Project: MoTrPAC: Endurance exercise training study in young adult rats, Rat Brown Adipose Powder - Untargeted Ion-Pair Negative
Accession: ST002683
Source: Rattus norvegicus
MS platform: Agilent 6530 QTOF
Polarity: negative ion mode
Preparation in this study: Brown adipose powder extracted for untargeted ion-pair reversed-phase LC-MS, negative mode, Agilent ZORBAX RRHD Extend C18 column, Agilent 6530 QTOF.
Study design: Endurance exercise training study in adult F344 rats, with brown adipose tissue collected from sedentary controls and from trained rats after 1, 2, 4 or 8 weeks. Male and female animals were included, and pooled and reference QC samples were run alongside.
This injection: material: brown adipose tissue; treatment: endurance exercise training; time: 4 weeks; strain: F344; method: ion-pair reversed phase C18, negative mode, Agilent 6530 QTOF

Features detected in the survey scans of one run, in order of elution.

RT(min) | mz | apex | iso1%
7.15 | 328.937 | 2.6e3 | -
7.15 | 491.057 | 2.3e3 | -
7.15 | 798.030 | 2.3e3 | -
7.15 | 804.043 | 2.2e3 | -
7.15 | 944.118 | 2.2e3 | -
7.17 | 774.094 | 1.0e4 | 29
7.17 | 892.119 | 9.0e3 | -
7.17 | 612.570 | 7.1e3 | -
7.17 | 1015.637 | 6.4e3 | -
7.17 | 922.131 | 6.3e3 | -
7.17 | 906.135 | 4.0e3 | -
7.17 | 954.614 | 3.9e3 | -
7.17 | 832.097 | 3.3e3 | 31
7.17 | 963.154 | 2.9e3 | -
7.17 | 778.044 | 2.3e3 | -
7.18 | 984.157 | 2.4e3 | -
7.20 | 99.118 | 5.5e3 | -
7.20 | 60.320 | 3.9e3 | -
7.20 | 408.012 | 3.2e3 | -
7.20 | 60.374 | 3.1e3 | -
7.20 | 69.230 | 3.0e3 | -
7.20 | 69.272 | 2.7e3 | -
7.20 | 99.311 | 2.3e3 | -
7.21 | 60.215 | 3.5e3 | -
7.21 | 60.268 | 3.1e3 | -
7.21 | 69.187 | 2.5e3 | -
7.25 | 1012.630 | 9.7e3 | 63
7.25 | 576.031 | 7.3e3 | -
7.25 | 983.154 | 6.1e3 | -
7.25 | 578.027 | 2.9e3 | -
7.26 | 782.061 | 9.5e3 | 26
7.26 | 720.054 | 9.0e3 | 29
7.26 | 698.078 | 8.4e3 | 35
7.26 | 638.025 | 7.3e3 | 27
7.26 | 1015.641 | 6.6e3 | 111
7.26 | 673.093 | 4.9e3 | 50
7.26 | 1064.627 | 4.3e3 | 83
7.26 | 559.029 | 4.0e3 | -
7.26 | 954.617 | 3.7e3 | 90
7.26 | 270.933 | 3.2e3 | -
7.26 | 722.062 | 3.1e3 | -
7.26 | 418.969 | 3.0e3 | 34
7.26 | 802.027 | 3.0e3 | 42
7.26 | 196.029 | 3.0e3 | -
7.26 | 820.092 | 2.8e3 | 55
7.26 | 681.076 | 2.8e3 | -
7.26 | 1023.623 | 2.6e3 | -
7.26 | 766.086 | 2.4e3 | -
7.26 | 551.045 | 2.3e3 | -
7.28 | 644.039 | 1.2e4 | -
7.28 | 726.041 | 3.8e3 | -
7.28 | 655.995 | 3.1e3 | -
7.28 | 856.099 | 2.8e3 | -
7.30 | 603.050 | 7.1e3 | -
7.30 | 1108.115 | 2.6e3 | 46
7.31 | 1023.101 | 3.3e3 | -
7.31 | 1092.113 | 2.4e3 | -
7.33 | 222.953 | 2.9e3 | -
7.33 | 237.951 | 2.4e3 | -
7.35 | 385.041 | 5.7e3 | -
7.36 | 407.022 | 1.1e4 | 16
7.36 | 420.019 | 3.9e3 | -
7.36 | 667.079 | 3.8e3 | 28
7.36 | 582.075 | 2.9e3 | -
7.38 | 404.047 | 8.8e3 | 18
7.38 | 219.978 | 7.1e3 | -
7.38 | 426.028 | 6.0e3 | -
7.38 | 421.971 | 5.4e3 | -
7.38 | 429.005 | 4.5e3 | -
7.38 | 344.026 | 4.2e3 | -
7.38 | 502.015 | 3.0e3 | -
7.38 | 301.981 | 2.9e3 | -
7.40 | 343.968 | 2.9e3 | -
7.40 | 507.975 | 2.6e3 | -
7.40 | 508.030 | 2.6e3 | -
7.41 | 505.000 | 9.4e3 | 23
7.41 | 463.012 | 8.5e3 | -
7.41 | 392.965 | 4.4e3 | -
7.41 | 440.963 | 4.4e3 | -
7.41 | 400.979 | 3.6e3 | -
7.41 | 218.007 | 3.3e3 | -
7.41 | 119.947 | 2.8e3 | -
7.41 | 562.985 | 2.4e3 | -
7.41 | 511.012 | 2.3e3 | -
7.41 | 465.986 | 2.3e3 | -
7.41 | 350.978 | 2.3e3 | -
7.43 | 340.995 | 9.6e3 | 13
7.43 | 398.982 | 7.5e3 | -
7.43 | 387.026 | 6.8e3 | -
7.43 | 498.984 | 6.5e3 | -
7.43 | 276.942 | 4.6e3 | -
7.43 | 580.986 | 3.9e3 | -
7.43 | 469.030 | 3.5e3 | -
7.43 | 173.013 | 3.3e3 | -
7.43 | 425.974 | 3.2e3 | -
7.43 | 176.989 | 2.9e3 | -
7.43 | 334.978 | 2.8e3 | -
7.43 | 598.958 | 2.6e3 | -
7.43 | 604.970 | 2.6e3 | -
7.43 | 258.991 | 2.3e3 | -
